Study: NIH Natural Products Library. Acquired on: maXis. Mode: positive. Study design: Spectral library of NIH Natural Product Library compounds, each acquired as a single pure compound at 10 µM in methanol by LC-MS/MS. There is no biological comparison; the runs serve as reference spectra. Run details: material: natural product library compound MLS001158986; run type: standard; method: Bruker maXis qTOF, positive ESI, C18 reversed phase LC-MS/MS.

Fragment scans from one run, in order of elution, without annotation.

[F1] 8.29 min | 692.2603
#mz|INTENSITY
98.062|7.9
158.963|7.9
182.081|13.1
193.050|7.4
200.091|12.7
211.059|17.9
224.135|8.4
226.952|6.7
228.078|6.8
284.149|12.6
360.321|11.9
390.260|7.0
414.288|6.6
450.288|8.4
451.260|7.2
632.442|7.8
633.458|7.5
634.447|7.7
675.611|9.0
676.617|7.9
689.514|100.0
690.522|83.0

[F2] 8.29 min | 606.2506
#mz|INTENSITY
131.084|31.1
133.078|23.8
136.003|36.9
145.099|52.8
149.093|37.3
171.112|29.5
190.121|100.0
217.122|75.0
218.131|25.0
226.953|27.5
235.132|45.9
236.136|27.0
259.143|32.8
276.156|77.8
283.258|32.4
300.156|25.0
322.171|43.9
336.181|43.4
364.177|24.2
535.668|23.8
603.412|28.3
604.406|30.7

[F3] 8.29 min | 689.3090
#mz|INTENSITY
121.091|50.0
122.063|66.0
136.075|54.0
165.079|51.0
175.960|49.0
182.083|76.0
183.066|51.0
215.066|53.0
228.087|100.0
228.109|52.0
246.089|50.0
256.168|51.0
270.199|54.0
390.256|68.0
516.297|52.0
579.327|50.0
581.339|56.0
632.445|95.0
637.299|69.0
677.560|50.0
686.938|52.0
687.450|73.0

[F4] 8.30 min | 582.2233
#mz|INTENSITY
106.950|56.9
135.007|78.5
142.040|65.8
158.964|65.8
174.135|63.3
185.899|67.1
186.083|62.0
226.952|60.7
229.126|63.3
244.094|75.9
253.005|74.7
268.188|60.7
269.160|70.9
291.903|58.2
298.307|60.7
495.416|65.8
568.574|55.7
579.541|56.9
579.674|63.3
579.910|56.9
580.397|100.0
580.433|55.7

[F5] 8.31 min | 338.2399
#mz|INTENSITY
95.086|69.7
97.066|45.5
100.077|93.5
107.085|66.7
109.105|32.3
111.080|82.8
111.116|84.9
114.090|57.1
121.103|60.6
123.117|35.4
125.096|80.3
128.146|43.4
135.117|100.0
136.119|49.0
142.119|75.8
146.901|37.9
149.131|64.2
153.128|39.4
167.143|39.4
177.164|42.9
184.160|48.0
322.327|37.4

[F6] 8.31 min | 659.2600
#mz|INTENSITY
176.142|26.8
223.146|64.5
251.140|32.5
269.149|58.8
282.948|27.2
331.195|31.1
333.142|38.6
334.119|31.1
335.202|28.5
335.271|60.1
353.206|73.7
357.240|31.1
381.271|39.0
417.264|36.0
443.328|29.4
487.315|52.2
547.328|28.1
578.464|29.8
599.430|100.0
600.444|60.5
601.463|37.3
657.361|36.4

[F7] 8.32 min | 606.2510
#mz|INTENSITY
98.985|32.1
122.101|32.7
142.936|37.7
148.110|49.7
149.101|52.2
182.084|34.0
184.892|39.0
188.155|34.6
202.123|35.2
223.036|37.7
252.129|40.9
258.152|100.0
259.154|35.9
276.157|95.0
277.159|42.2
323.201|32.7
338.195|37.1
365.225|47.2
434.285|38.4
494.302|64.8
603.300|32.7
603.433|48.4

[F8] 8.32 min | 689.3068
#mz|INTENSITY
129.983|52.5
145.002|48.6
158.969|40.8
175.949|37.9
189.013|42.7
251.094|42.7
265.963|40.8
287.108|36.9
291.291|38.8
301.139|39.8
329.146|41.8
351.086|46.6
391.192|39.8
415.269|38.8
419.220|51.5
462.912|58.3
537.397|36.9
619.961|45.7
632.432|93.2
659.380|47.6
686.442|79.6
687.471|100.0

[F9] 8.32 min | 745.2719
#mz|INTENSITY
95.070|32.3
133.096|34.7
159.084|33.5
172.061|47.3
205.086|50.9
249.161|51.5
260.120|33.5
277.153|32.9
278.158|41.9
288.127|32.9
295.171|54.5
333.210|52.1
379.226|51.5
413.274|33.5
491.344|46.7
633.435|46.7
650.568|40.7
663.493|82.0
664.483|38.9
685.464|100.0
686.473|38.3
687.491|41.3

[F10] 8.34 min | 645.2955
#mz|INTENSITY
118.994|100.0
121.012|65.0
123.002|62.6
133.050|55.4
137.008|98.8
138.011|63.9
153.006|71.1
206.905|50.6
207.094|51.8
229.063|63.9
333.207|63.9
335.222|50.6
391.302|89.1
392.291|51.8
445.269|54.2
446.236|72.3
563.393|54.2
612.422|61.4
626.081|54.2
642.435|63.9
642.487|69.9
642.918|90.4

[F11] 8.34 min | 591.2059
#mz|INTENSITY
149.059|32.5
164.918|29.5
165.056|57.8
175.042|31.3
184.887|29.5
193.055|45.2
211.061|80.7
213.065|28.9
227.085|32.5
325.721|34.9
385.173|27.7
419.243|100.0
421.256|31.3
430.832|27.7
475.313|28.3
479.259|57.2
480.260|34.3
531.370|85.5
535.312|30.7
558.331|34.3
589.395|35.5
589.432|28.3

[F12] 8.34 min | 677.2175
#mz|INTENSITY
142.156|21.6
188.086|22.4
193.086|48.2
215.071|34.5
221.078|31.8
233.105|23.1
235.092|32.5
239.091|100.0
240.089|21.6
261.076|40.8
279.083|45.9
280.123|24.7
289.152|21.6
313.158|25.9
353.179|31.0
523.294|21.2
617.401|29.4
618.407|23.9
619.415|25.5
658.404|25.1
675.357|25.1
675.464|34.9

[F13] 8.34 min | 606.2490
#mz|INTENSITY
156.955|42.8
158.965|72.7
160.867|41.0
190.134|39.3
196.990|38.5
198.010|44.4
201.013|38.5
216.134|38.5
217.119|40.2
234.078|40.2
235.137|63.2
255.045|41.0
276.158|70.1
323.173|43.6
338.173|40.2
358.000|43.6
576.389|47.0
577.315|40.2
603.394|55.6
603.446|100.0
603.486|68.4
604.405|40.2

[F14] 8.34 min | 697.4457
#mz|INTENSITY
130.151|43.6
216.929|41.8
227.136|45.5
246.967|38.2
253.094|41.8
283.253|40.0
299.056|56.3
311.256|50.9
311.297|76.4
341.000|38.2
357.151|42.7
358.158|41.8
359.032|42.7
359.213|47.3
360.319|77.3
391.283|38.2
602.801|50.0
653.321|52.7
655.326|62.7
663.936|39.1
694.493|100.0
695.509|75.4

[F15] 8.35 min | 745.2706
#mz|INTENSITY
102.068|49.5
173.078|48.5
185.153|47.5
200.948|71.3
223.096|45.5
251.101|100.0
262.127|50.5
317.172|46.5
330.162|48.5
354.308|63.3
401.183|45.5
409.191|51.5
465.970|48.5
491.342|75.3
521.305|70.3
633.403|63.3
633.439|73.3
684.518|67.3
685.482|96.0
686.471|53.5
687.527|50.5
742.514|49.5

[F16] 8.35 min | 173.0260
#mz|INTENSITY
117.050|32.0
141.867|31.0
142.054|47.0
145.090|47.0
146.083|41.0
146.889|35.0
155.061|45.0
156.082|78.0
157.085|25.0
158.087|37.0
159.091|100.0
160.098|34.0

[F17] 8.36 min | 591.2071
#mz|INTENSITY
121.065|25.9
139.079|28.9
175.047|19.4
211.066|28.5
213.076|79.1
220.071|22.8
221.153|22.8
267.126|38.8
269.131|22.4
285.132|26.6
369.158|23.6
371.160|19.8
386.796|25.9
405.185|20.2
405.360|21.3
419.248|22.8
479.260|100.0
480.260|50.2
481.277|56.3
482.284|33.8
535.322|42.6
589.393|22.4

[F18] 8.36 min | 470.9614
#mz|INTENSITY
95.080|10.1
116.053|53.6
128.140|15.7
137.115|10.5
140.144|18.7
156.074|9.7
172.115|100.0
173.118|16.6
174.106|9.7
175.105|7.3
178.990|8.0
204.089|8.4
227.193|7.5
231.985|9.0
268.041|7.7
269.046|9.2
286.038|7.5
301.119|9.0
398.243|8.4
422.504|9.7
469.194|7.7
469.389|22.6

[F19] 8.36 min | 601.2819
#mz|INTENSITY
95.084|59.3
177.110|57.0
181.996|51.2
185.226|62.8
191.928|65.1
197.019|100.0
205.125|51.2
228.994|53.5
258.144|51.2
264.188|51.2
322.183|54.6
373.291|51.2
510.598|54.6
514.414|55.8
518.584|59.3
539.758|50.0
593.874|55.8
598.407|53.5
598.812|60.5
598.869|52.3
599.402|59.3
599.440|71.0

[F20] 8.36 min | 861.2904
#mz|INTENSITY
149.060|15.8
159.082|16.9
163.113|87.6
164.109|15.0
267.123|13.9
314.170|13.5
323.182|16.9
360.181|21.2
415.174|100.0
416.179|15.6
417.255|16.7
434.260|13.7
471.234|79.5
472.244|32.7
527.301|82.5
528.281|21.4
528.315|23.3
563.235|41.0
675.347|35.2
688.389|16.2
858.535|16.9
859.535|17.7

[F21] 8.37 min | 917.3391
#mz|INTENSITY
149.060|28.2
163.112|39.5
219.175|17.2
220.182|11.5
249.114|9.5
259.168|13.1
415.175|94.8
416.181|30.5
471.237|100.0
472.240|16.6
473.235|12.8
527.300|58.3
528.303|29.5
563.224|14.9
564.229|14.6
581.232|21.3
582.242|9.7
584.366|14.4
619.291|11.2
675.349|17.8
731.410|14.6
732.417|20.3

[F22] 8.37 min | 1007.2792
#mz|INTENSITY
220.186|3.7
248.129|4.1
281.043|3.5
290.151|3.5
323.162|6.2
331.114|4.6
433.191|3.7
527.321|3.8
631.382|3.7
687.685|3.8
934.292|3.4
938.044|4.6
939.597|100.0
939.840|3.5
940.596|66.3
940.714|4.8
941.051|5.4
941.435|4.1
941.603|16.4
941.685|5.7
942.599|5.0
1005.704|4.4

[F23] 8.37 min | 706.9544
#mz|INTENSITY
101.063|75.8
184.888|80.7
226.951|70.9
266.988|77.4
277.220|75.8
281.051|72.6
322.126|61.3
323.198|64.5
333.825|62.9
337.087|62.9
354.263|61.3
356.071|100.0
421.212|62.9
429.285|64.5
462.210|64.5
510.256|77.4
644.460|61.3
688.473|85.5
703.432|69.3
703.491|61.3
704.542|88.7
704.900|70.9

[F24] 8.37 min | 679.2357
#mz|INTENSITY
131.903|21.0
143.091|22.6
165.091|37.1
175.090|24.6
191.068|26.2
193.082|43.6
219.062|34.3
221.079|31.9
233.081|29.4
234.088|23.8
237.080|27.8
238.087|21.8
239.090|75.4
240.094|31.0
245.150|21.4
289.144|27.0
311.144|29.0
507.270|21.4
617.404|45.5
619.408|41.1
676.456|21.8
677.425|100.0

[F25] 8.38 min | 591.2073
#mz|INTENSITY
121.065|36.2
134.905|24.1
153.058|23.7
167.074|45.4
184.891|22.1
193.048|54.6
195.063|27.3
211.061|31.3
212.053|32.5
213.075|100.0
225.080|20.5
229.072|39.8
247.890|25.7
305.168|35.0
423.173|24.9
479.257|78.0
480.265|49.8
481.275|74.3
535.329|42.2
536.332|26.9
560.751|23.7
588.543|28.9

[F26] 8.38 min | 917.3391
#mz|INTENSITY
149.062|11.0
163.111|46.8
203.140|11.5
205.118|12.7
220.176|15.2
267.123|11.4
415.174|100.0
416.178|32.2
417.185|16.8
471.238|89.6
472.237|37.3
527.300|99.6
528.299|27.5
563.216|23.2
581.233|23.5
582.243|12.7
619.292|13.4
620.286|10.0
639.431|10.8
675.347|29.2
676.355|16.2
731.410|17.9

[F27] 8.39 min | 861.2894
#mz|INTENSITY
149.059|46.1
163.114|33.6
164.119|24.4
219.172|22.3
267.119|33.3
268.171|25.0
270.181|19.3
314.177|33.6
321.134|19.3
326.163|19.3
340.152|24.7
372.162|19.0
415.172|100.0
416.182|25.3
471.237|81.5
472.230|24.1
527.296|37.5
528.295|22.9
798.517|28.3
804.488|22.6
858.535|28.3
859.548|24.4

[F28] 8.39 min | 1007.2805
#mz|INTENSITY
158.964|4.3
219.176|8.7
243.939|4.2
252.885|4.9
265.969|5.6
337.105|4.3
359.885|4.4
388.250|4.9
389.191|5.2
500.368|4.4
506.902|4.7
562.416|4.3
639.428|4.5
664.455|4.4
755.308|4.3
858.728|4.7
939.133|5.5
939.595|100.0
940.599|44.9
941.600|11.6
942.605|5.9
1001.676|5.9

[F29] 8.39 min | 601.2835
#mz|INTENSITY
106.957|41.4
158.969|39.1
180.974|37.6
194.988|33.8
195.982|31.6
225.032|31.6
243.122|31.6
269.238|30.1
321.129|32.3
322.161|31.6
368.243|30.1
376.184|33.8
410.348|30.1
417.311|40.6
424.982|38.3
525.295|50.4
578.396|35.3
583.510|31.6
598.363|31.6
598.902|100.0
599.359|33.8
599.438|63.2

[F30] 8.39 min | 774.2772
#mz|INTENSITY
145.073|41.4
173.932|40.1
226.955|58.0
231.100|36.3
261.171|52.2
272.155|36.3
278.103|51.6
288.156|58.6
295.119|67.5
306.168|62.4
316.165|42.7
316.228|45.2
334.162|65.0
440.306|43.3
491.237|61.8
519.287|40.1
524.360|41.4
600.307|42.7
712.455|42.0
714.489|63.1
717.439|37.6
772.487|100.0
